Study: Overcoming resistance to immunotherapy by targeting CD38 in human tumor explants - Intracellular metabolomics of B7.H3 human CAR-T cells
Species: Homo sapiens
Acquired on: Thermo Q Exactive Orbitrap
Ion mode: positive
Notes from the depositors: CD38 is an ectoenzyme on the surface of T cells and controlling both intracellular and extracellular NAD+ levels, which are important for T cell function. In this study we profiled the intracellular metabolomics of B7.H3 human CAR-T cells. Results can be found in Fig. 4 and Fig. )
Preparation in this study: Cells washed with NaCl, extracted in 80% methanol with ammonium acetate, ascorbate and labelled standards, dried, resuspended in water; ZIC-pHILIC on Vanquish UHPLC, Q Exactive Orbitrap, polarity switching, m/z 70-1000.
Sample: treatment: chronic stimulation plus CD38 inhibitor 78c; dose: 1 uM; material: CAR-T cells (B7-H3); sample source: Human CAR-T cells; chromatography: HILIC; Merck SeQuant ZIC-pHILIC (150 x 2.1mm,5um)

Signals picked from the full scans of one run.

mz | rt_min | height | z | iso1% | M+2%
99.055 | 0.20 | 1.3e6 | - | - | -
102.066 | 0.20 | 1.2e6 | - | - | -
87.055 | 0.20 | 1.2e6 | - | - | -
87.092 | 0.20 | 1.1e6 | - | - | -
116.082 | 0.20 | 1.0e6 | - | - | -
89.071 | 0.20 | 1.0e6 | - | - | -
130.098 | 0.20 | 9.6e5 | - | - | -
75.055 | 0.20 | 7.0e5 | - | - | -
99.092 | 0.20 | 5.7e5 | - | - | -
84.056 | 0.20 | 5.5e5 | - | - | -
100.051 | 0.20 | 4.9e5 | - | - | -
114.055 | 0.20 | 3.7e5 | - | - | -
100.087 | 0.20 | 3.6e5 | - | - | -
100.039 | 0.20 | 3.0e5 | - | - | -
85.040 | 0.20 | 2.8e5 | - | - | -
165.114 | 0.24 | 2.3e6 | - | - | -
207.124 | 0.24 | 2.3e6 | - | - | -
206.104 | 0.24 | 2.2e6 | - | - | -
164.093 | 0.24 | 2.2e6 | - | - | -
148.087 | 0.24 | 2.1e6 | - | - | -
153.077 | 0.24 | 2.1e6 | - | - | -
141.077 | 0.24 | 2.1e6 | - | - | -
142.098 | 0.24 | 2.1e6 | - | - | -
177.114 | 0.24 | 2.0e6 | - | - | -
209.103 | 0.24 | 2.0e6 | - | - | -
191.093 | 0.24 | 2.0e6 | - | - | -
164.082 | 0.24 | 2.0e6 | - | - | -
178.109 | 0.24 | 1.9e6 | - | - | -
129.102 | 0.24 | 1.8e6 | - | - | -
124.051 | 0.24 | 1.8e6 | - | - | -
168.077 | 0.24 | 1.8e6 | - | - | -
202.109 | 0.24 | 1.8e6 | - | - | -
195.088 | 0.24 | 1.8e6 | - | - | -
205.109 | 0.24 | 1.8e6 | - | - | -
176.093 | 0.24 | 1.7e6 | - | - | -
182.093 | 0.24 | 1.7e6 | - | - | -
142.061 | 0.24 | 1.7e6 | - | - | -
183.088 | 0.24 | 1.7e6 | - | - | -
131.082 | 0.24 | 1.7e6 | - | - | -
211.119 | 0.24 | 1.7e6 | - | - | -
111.055 | 0.24 | 1.7e6 | - | - | -
184.108 | 0.24 | 1.7e6 | - | - | -
153.114 | 0.24 | 1.7e6 | - | - | -
195.124 | 0.24 | 1.6e6 | - | - | -
232.119 | 0.24 | 1.6e6 | - | - | -
223.119 | 0.24 | 1.5e6 | - | - | -
161.082 | 0.24 | 1.5e6 | - | - | -
218.104 | 0.24 | 1.5e6 | - | - | -
183.124 | 0.24 | 1.5e6 | - | - | -
236.114 | 0.24 | 1.4e6 | - | - | -
158.093 | 0.24 | 1.4e6 | - | - | -
180.113 | 0.24 | 1.4e6 | - | - | -
141.066 | 0.24 | 1.4e6 | - | - | -
178.098 | 0.24 | 1.3e6 | - | - | -
192.124 | 0.24 | 1.3e6 | - | - | -
150.066 | 0.24 | 1.3e6 | - | - | -
224.114 | 0.24 | 1.3e6 | - | - | -
189.114 | 0.24 | 1.3e6 | - | - | -
134.071 | 0.24 | 1.2e6 | - | - | -
172.108 | 0.24 | 1.2e6 | - | - | -
123.055 | 0.24 | 1.2e6 | - | - | -
144.077 | 0.24 | 1.2e6 | - | - | -
188.093 | 0.24 | 1.2e6 | - | - | -
109.076 | 0.24 | 1.2e6 | - | - | -
143.082 | 0.24 | 1.1e6 | - | - | -
222.099 | 0.24 | 1.1e6 | - | - | -
234.135 | 0.24 | 1.1e6 | - | - | -
177.077 | 0.24 | 1.1e6 | - | - | -
185.103 | 0.24 | 1.1e6 | - | - | -
180.088 | 0.24 | 1.1e6 | - | - | -
181.072 | 0.24 | 1.1e6 | - | - | -
129.066 | 0.24 | 1.1e6 | - | - | -
219.099 | 0.24 | 1.1e6 | - | - | -
196.108 | 0.24 | 1.0e6 | - | - | -
171.088 | 0.24 | 1.0e6 | - | - | -
204.124 | 0.24 | 1.0e6 | - | - | -
221.103 | 0.24 | 1.0e6 | - | - | -
216.124 | 0.24 | 1.0e6 | - | - | -
108.056 | 0.24 | 9.9e5 | - | - | -
141.102 | 0.24 | 9.9e5 | - | - | -
135.067 | 0.24 | 9.9e5 | - | - | -
156.113 | 0.24 | 9.6e5 | - | - | -
233.115 | 0.24 | 9.5e5 | - | - | -
259.130 | 0.24 | 9.4e5 | - | - | -
199.119 | 0.24 | 9.2e5 | - | - | -
192.088 | 0.24 | 8.8e5 | - | - | -
182.104 | 0.24 | 8.8e5 | - | - | -
196.119 | 0.24 | 8.7e5 | - | - | -
194.093 | 0.24 | 8.6e5 | - | - | -
207.088 | 0.24 | 8.6e5 | - | - | -
155.082 | 0.24 | 8.6e5 | - | - | -
182.129 | 0.24 | 8.5e5 | - | - | -
235.130 | 0.24 | 8.5e5 | - | - | -
127.050 | 0.24 | 8.5e5 | - | - | -
219.124 | 0.24 | 8.4e5 | - | - | -
246.135 | 0.24 | 8.4e5 | - | - | -
245.115 | 0.24 | 8.4e5 | - | - | -
146.092 | 0.24 | 8.2e5 | - | - | -
180.077 | 0.24 | 7.9e5 | - | - | -
204.088 | 0.24 | 7.9e5 | - | - | -
162.103 | 0.24 | 7.8e5 | - | - | -
157.097 | 0.24 | 7.8e5 | - | - | -
187.098 | 0.24 | 7.7e5 | - | - | -
225.135 | 0.24 | 7.6e5 | - | - | -
172.072 | 0.24 | 7.3e5 | - | - | -
186.124 | 0.24 | 7.2e5 | - | - | -
139.062 | 0.24 | 7.2e5 | - | - | -
229.120 | 0.24 | 7.1e5 | - | - | -
120.056 | 0.24 | 7.1e5 | - | - | -
152.093 | 0.24 | 7.1e5 | - | - | -
198.124 | 0.24 | 7.0e5 | - | - | -
152.118 | 0.24 | 7.0e5 | - | - | -
121.076 | 0.24 | 7.0e5 | - | - | -
169.072 | 0.24 | 6.8e5 | - | - | -
234.099 | 0.24 | 6.7e5 | - | - | -
113.082 | 0.24 | 6.6e5 | - | - | -
203.093 | 0.24 | 6.6e5 | - | - | -
217.109 | 0.24 | 6.6e5 | - | - | -
173.082 | 0.24 | 6.5e5 | - | - | -
114.103 | 0.24 | 6.5e5 | - | - | -
214.109 | 0.24 | 6.4e5 | - | - | -
203.104 | 0.24 | 6.3e5 | - | - | -
230.104 | 0.24 | 6.3e5 | - | - | -
231.135 | 0.24 | 6.3e5 | - | - | -
252.109 | 0.24 | 6.3e5 | - | - | -
174.077 | 0.24 | 6.3e5 | - | - | -
244.119 | 0.24 | 6.2e5 | - | - | -
123.092 | 0.24 | 6.1e5 | - | - | -
153.066 | 0.24 | 6.1e5 | - | - | -
170.129 | 0.24 | 5.9e5 | - | - | -
166.061 | 0.24 | 5.4e5 | - | - | -
191.129 | 0.24 | 5.4e5 | - | - | -
167.129 | 0.24 | 5.4e5 | - | - | -
176.082 | 0.24 | 5.4e5 | - | - | -
208.108 | 0.24 | 5.3e5 | - | - | -
192.113 | 0.24 | 5.1e5 | - | - | -
166.109 | 0.24 | 5.1e5 | - | - | -
243.135 | 0.24 | 4.8e5 | - | - | -
169.097 | 0.24 | 4.8e5 | - | - | -
115.050 | 0.24 | 4.8e5 | - | - | -
139.050 | 0.24 | 4.7e5 | - | - | -
205.120 | 0.24 | 4.7e5 | - | - | -
180.124 | 0.24 | 4.7e5 | - | - | -
127.061 | 0.24 | 4.6e5 | - | - | -
228.124 | 0.24 | 4.6e5 | - | - | -
149.071 | 0.24 | 4.6e5 | - | - | -
158.129 | 0.24 | 4.6e5 | - | - | -
241.120 | 0.24 | 4.5e5 | - | - | -
189.077 | 0.24 | 4.5e5 | - | - | -
150.077 | 0.24 | 4.4e5 | - | - | -
164.118 | 0.24 | 4.4e5 | - | - | -
212.103 | 0.24 | 4.4e5 | - | - | -
206.140 | 0.24 | 4.3e5 | - | - | -
162.066 | 0.24 | 4.3e5 | - | - | -
231.124 | 0.24 | 4.3e5 | - | - | -
168.088 | 0.24 | 4.3e5 | - | - | -
107.060 | 0.24 | 4.2e5 | - | - | -
159.113 | 0.24 | 4.2e5 | - | - | -
127.098 | 0.24 | 4.1e5 | - | - | -
215.104 | 0.24 | 3.9e5 | - | - | -
219.135 | 0.24 | 3.9e5 | - | - | -
190.098 | 0.24 | 3.9e5 | - | - | -
301.141 | 0.24 | 3.8e5 | - | - | -
201.114 | 0.24 | 3.7e5 | - | - | -
216.088 | 0.24 | 3.7e5 | - | - | -
249.135 | 0.24 | 3.7e5 | - | - | -
200.093 | 0.24 | 3.6e5 | - | - | -
239.149 | 0.24 | 3.2e5 | - | - | -
255.135 | 0.24 | 3.2e5 | - | - | -
194.129 | 0.24 | 3.2e5 | - | - | -
191.104 | 0.24 | 3.1e5 | - | - | -
245.150 | 0.24 | 2.7e5 | - | - | -
178.073 | 0.24 | 2.6e5 | - | - | -
185.092 | 0.24 | 2.4e5 | - | - | -
119.082 | 0.32 | 1.2e6 | - | - | -
128.118 | 0.32 | 6.9e5 | - | - | -
151.098 | 0.40 | 2.1e6 | - | - | -
154.098 | 0.40 | 1.9e6 | - | - | -
145.097 | 0.40 | 1.8e6 | - | - | -
115.087 | 0.40 | 1.6e6 | - | - | -
155.093 | 0.40 | 1.6e6 | - | - | -
102.066 | 0.40 | 1.5e6 | - | - | -
117.066 | 0.40 | 1.5e6 | - | - | -
170.093 | 0.40 | 1.4e6 | - | - | -
179.093 | 0.40 | 1.4e6 | - | - | -
87.092 | 0.40 | 1.3e6 | - | - | -
144.113 | 0.40 | 1.3e6 | - | - | -
156.077 | 0.40 | 1.3e6 | - | - | -
169.109 | 0.40 | 1.2e6 | - | - | -
116.082 | 0.40 | 1.1e6 | - | - | -
139.098 | 0.40 | 1.1e6 | - | - | -
141.077 | 0.40 | 1.1e6 | - | - | -
193.109 | 0.40 | 1.1e6 | - | - | -
181.109 | 0.40 | 1.1e6 | - | - | -
130.098 | 0.40 | 1.0e6 | - | - | -
168.113 | 0.40 | 1.0e6 | - | - | -
131.082 | 0.40 | 9.3e5 | - | - | -
89.071 | 0.40 | 8.8e5 | - | - | -
165.077 | 0.40 | 8.7e5 | - | - | -
197.104 | 0.40 | 8.4e5 | - | - | -
142.098 | 0.40 | 7.9e5 | - | - | -
194.104 | 0.40 | 7.9e5 | - | - | -
158.093 | 0.40 | 7.8e5 | - | - | -
208.120 | 0.40 | 7.8e5 | - | - | -
129.102 | 0.40 | 7.7e5 | - | - | -
123.067 | 0.40 | 7.5e5 | - | - | -
144.077 | 0.40 | 7.2e5 | - | - | -
220.120 | 0.40 | 7.1e5 | - | - | -
142.061 | 0.40 | 7.0e5 | - | - | -
206.104 | 0.40 | 6.7e5 | - | - | -
178.109 | 0.40 | 6.5e5 | - | - | -
209.104 | 0.40 | 6.5e5 | - | - | -
184.108 | 0.40 | 6.5e5 | - | - | -
217.120 | 0.40 | 6.4e5 | - | - | -
183.088 | 0.40 | 6.2e5 | - | - | -
177.114 | 0.40 | 6.0e5 | - | - | -
183.124 | 0.40 | 6.0e5 | - | - | -
195.088 | 0.40 | 5.8e5 | - | - | -
84.056 | 0.40 | 5.6e5 | - | - | -
99.092 | 0.40 | 5.5e5 | - | - | -
182.093 | 0.40 | 5.0e5 | - | - | -
100.051 | 0.40 | 5.0e5 | - | - | -
176.093 | 0.40 | 4.8e5 | - | - | -
75.055 | 0.40 | 4.8e5 | - | - | -
156.113 | 0.40 | 4.6e5 | - | - | -
205.109 | 0.40 | 4.5e5 | - | - | -
195.124 | 0.40 | 4.5e5 | - | - | -
192.125 | 0.40 | 4.4e5 | - | - | -
99.067 | 0.40 | 4.2e5 | - | - | -
218.104 | 0.40 | 4.2e5 | - | - | -
232.120 | 0.40 | 4.2e5 | - | - | -
185.104 | 0.40 | 4.1e5 | - | - | -
236.115 | 0.40 | 4.0e5 | - | - | -
234.135 | 0.40 | 3.9e5 | - | - | -
180.113 | 0.40 | 3.8e5 | - | - | -
196.120 | 0.40 | 3.8e5 | - | - | -
199.120 | 0.40 | 3.7e5 | - | - | -
223.119 | 0.40 | 3.5e5 | - | - | -
100.087 | 0.40 | 3.3e5 | - | - | -
124.051 | 0.40 | 3.3e5 | - | - | -
182.104 | 0.40 | 3.2e5 | - | - | -
114.103 | 0.40 | 3.2e5 | - | - | -
204.125 | 0.40 | 3.1e5 | - | - | -
169.072 | 0.40 | 3.0e5 | - | - | -
196.109 | 0.40 | 3.0e5 | - | - | -
181.072 | 0.40 | 2.9e5 | - | - | -
157.098 | 0.40 | 2.8e5 | - | - | -
113.082 | 0.40 | 2.8e5 | - | - | -
170.129 | 0.40 | 2.8e5 | - | - | -
221.104 | 0.40 | 2.8e5 | - | - | -
182.129 | 0.40 | 2.7e5 | - | - | -
198.124 | 0.40 | 2.6e5 | - | - | -
152.093 | 0.40 | 2.5e5 | - | - | -
246.135 | 0.40 | 2.5e5 | - | - | -
219.124 | 0.40 | 2.4e5 | - | - | -
252.110 | 0.40 | 2.4e5 | - | - | -
233.115 | 0.40 | 2.4e5 | - | - | -
245.115 | 0.40 | 2.4e5 | - | - | -
158.093 | 0.51 | 2.7e5 | - | - | -
103.087 | 0.61 | 1.7e6 | - | - | -
119.082 | 0.63 | 1.7e6 | - | - | -
128.118 | 0.69 | 6.4e5 | - | - | -
128.954 | 0.77 | 1.3e6 | - | - | -
119.082 | 0.81 | 1.1e6 | - | - | -
87.092 | 0.81 | 8.4e5 | - | - | -
128.118 | 0.81 | 5.9e5 | - | - | -
137.082 | 0.95 | 2.2e6 | - | - | -
155.093 | 0.95 | 9.0e5 | - | - | -
193.109 | 0.95 | 7.3e5 | - | - | -
169.109 | 0.95 | 6.4e5 | - | - | -
194.104 | 0.95 | 5.6e5 | - | - | -
220.120 | 0.95 | 4.9e5 | - | - | -
208.120 | 0.95 | 4.8e5 | - | - | -
197.104 | 0.95 | 4.8e5 | - | - | -
184.109 | 0.95 | 4.7e5 | - | - | -
209.104 | 0.95 | 4.5e5 | - | - | -
131.082 | 0.95 | 4.4e5 | - | - | -
217.120 | 0.95 | 4.0e5 | - | - | -
223.119 | 0.95 | 3.6e5 | - | - | -
211.119 | 0.95 | 3.6e5 | - | - | -
222.135 | 0.95 | 3.1e5 | - | - | -
158.093 | 0.95 | 3.1e5 | - | - | -
182.104 | 0.95 | 2.4e5 | - | - | -
207.088 | 0.95 | 2.4e5 | - | - | -
115.087 | 1.03 | 9.8e5 | - | - | -
155.093 | 1.03 | 9.8e5 | - | - | -
102.066 | 1.03 | 8.6e5 | - | - | -
117.066 | 1.03 | 8.4e5 | - | - | -
169.109 | 1.03 | 7.1e5 | - | - | -
116.082 | 1.03 | 6.7e5 | - | - | -
131.082 | 1.03 | 6.4e5 | - | - | -
130.098 | 1.03 | 6.3e5 | - | - | -
89.071 | 1.03 | 5.5e5 | - | - | -
197.104 | 1.03 | 5.1e5 | - | - | -
158.093 | 1.03 | 4.4e5 | - | - | -
217.120 | 1.03 | 4.3e5 | - | - | -
75.055 | 1.03 | 3.5e5 | - | - | -
99.092 | 1.03 | 3.5e5 | - | - | -
156.114 | 1.03 | 3.2e5 | - | - | -
233.115 | 1.03 | 2.5e5 | - | - | -
103.087 | 1.17 | 2.0e6 | - | - | -
119.082 | 1.17 | 9.2e5 | - | - | -
117.066 | 1.21 | 1.4e6 | - | - | -
155.093 | 1.21 | 1.4e6 | - | - | -
170.093 | 1.21 | 1.3e6 | - | - | -
156.077 | 1.21 | 1.2e6 | - | - | -
145.097 | 1.21 | 1.2e6 | - | - | -
115.087 | 1.21 | 1.1e6 | - | - | -
144.113 | 1.21 | 1.0e6 | - | - | -
169.109 | 1.21 | 9.4e5 | - | - | -
168.113 | 1.21 | 9.1e5 | - | - | -
102.066 | 1.21 | 8.8e5 | - | - | -
131.082 | 1.21 | 8.5e5 | - | - | -
220.120 | 1.21 | 8.4e5 | - | - | -
194.104 | 1.21 | 8.0e5 | - | - | -
197.104 | 1.21 | 7.9e5 | - | - | -
141.077 | 1.21 | 7.9e5 | - | - | -
116.082 | 1.21 | 7.3e5 | - | - | -
208.120 | 1.21 | 6.8e5 | - | - | -
184.108 | 1.21 | 6.6e5 | - | - | -
89.071 | 1.21 | 6.6e5 | - | - | -
144.077 | 1.21 | 6.2e5 | - | - | -
195.088 | 1.21 | 6.2e5 | - | - | -
87.092 | 1.21 | 6.2e5 | - | - | -
158.093 | 1.21 | 6.0e5 | - | - | -
183.088 | 1.21 | 5.2e5 | - | - | -
211.119 | 1.21 | 5.2e5 | - | - | -
129.102 | 1.21 | 4.9e5 | - | - | -
75.055 | 1.21 | 4.8e5 | - | - | -
180.113 | 1.21 | 4.3e5 | - | - | -
172.108 | 1.21 | 4.2e5 | - | - | -
224.115 | 1.21 | 4.0e5 | - | - | -
99.092 | 1.21 | 3.9e5 | - | - | -
238.130 | 1.21 | 3.8e5 | - | - | -
185.104 | 1.21 | 3.6e5 | - | - | -
171.088 | 1.21 | 3.6e5 | - | - | -
219.099 | 1.21 | 3.5e5 | - | - | -
196.109 | 1.21 | 3.4e5 | - | - | -
250.130 | 1.21 | 3.2e5 | - | - | -
186.088 | 1.21 | 3.1e5 | - | - | -
196.120 | 1.21 | 3.1e5 | - | - | -
146.093 | 1.21 | 3.0e5 | - | - | -
152.093 | 1.21 | 2.8e5 | - | - | -
235.131 | 1.21 | 2.7e5 | - | - | -
212.114 | 1.21 | 2.7e5 | - | - | -
186.124 | 1.21 | 2.5e5 | - | - | -
221.115 | 1.21 | 2.5e5 | - | - | -
183.124 | 1.23 | 4.5e5 | - | - | -
154.098 | 1.25 | 1.9e6 | 1 | 7 | -
179.093 | 1.25 | 1.5e6 | - | - | -
193.109 | 1.25 | 1.2e6 | - | - | -
123.067 | 1.25 | 1.1e6 | - | - | -
181.109 | 1.25 | 9.6e5 | - | - | -
206.104 | 1.25 | 7.5e5 | - | - | -
191.093 | 1.25 | 7.5e5 | - | - | -
217.120 | 1.25 | 6.5e5 | - | - | -
209.104 | 1.25 | 6.4e5 | - | - | -
176.093 | 1.25 | 6.2e5 | - | - | -
142.061 | 1.25 | 6.0e5 | - | - | -
232.120 | 1.25 | 5.8e5 | - | - | -
205.109 | 1.25 | 5.8e5 | - | - | -
218.104 | 1.25 | 5.2e5 | - | - | -
195.125 | 1.25 | 4.9e5 | - | - | -
124.051 | 1.25 | 4.9e5 | - | - | -
211.181 | 1.25 | 4.8e5 | 1 | 16 | -
192.125 | 1.25 | 4.4e5 | - | - | -
236.115 | 1.25 | 4.2e5 | - | - | -
223.119 | 1.25 | 4.2e5 | - | - | -
234.135 | 1.25 | 4.0e5 | - | - | -
222.135 | 1.25 | 3.9e5 | - | - | -
233.115 | 1.25 | 3.5e5 | - | - | -
259.131 | 1.25 | 3.5e5 | - | - | -
221.104 | 1.25 | 3.4e5 | - | - | -
247.130 | 1.25 | 3.2e5 | - | - | -
248.115 | 1.25 | 3.1e5 | - | - | -
245.115 | 1.25 | 3.0e5 | - | - | -
181.072 | 1.25 | 3.0e5 | - | - | -
246.135 | 1.25 | 3.0e5 | - | - | -
229.120 | 1.25 | 3.0e5 | - | - | -
199.120 | 1.25 | 3.0e5 | - | - | -
180.077 | 1.25 | 3.0e5 | - | - | -
222.099 | 1.25 | 2.9e5 | - | - | -
203.093 | 1.25 | 2.8e5 | - | - | -
113.082 | 1.25 | 2.8e5 | - | - | -
244.120 | 1.25 | 2.7e5 | - | - | -
219.124 | 1.25 | 2.6e5 | - | - | -
182.104 | 1.25 | 2.4e5 | - | - | -
174.078 | 1.25 | 2.4e5 | - | - | -
214.109 | 1.25 | 2.4e5 | - | - | -
146.981 | 1.45 | 3.6e5 | - | - | -
144.113 | 1.49 | 2.3e6 | - | - | -
164.093 | 1.49 | 2.3e6 | - | - | -
165.114 | 1.49 | 2.3e6 | 1 | 10 | -
217.120 | 1.49 | 2.2e6 | - | - | -
194.104 | 1.49 | 2.2e6 | - | - | -
141.077 | 1.49 | 2.2e6 | - | - | -
103.087 | 1.49 | 2.1e6 | - | - | -
207.124 | 1.49 | 2.1e6 | - | - | -
145.097 | 1.49 | 2.1e6 | - | - | -
178.109 | 1.49 | 2.0e6 | - | - | -
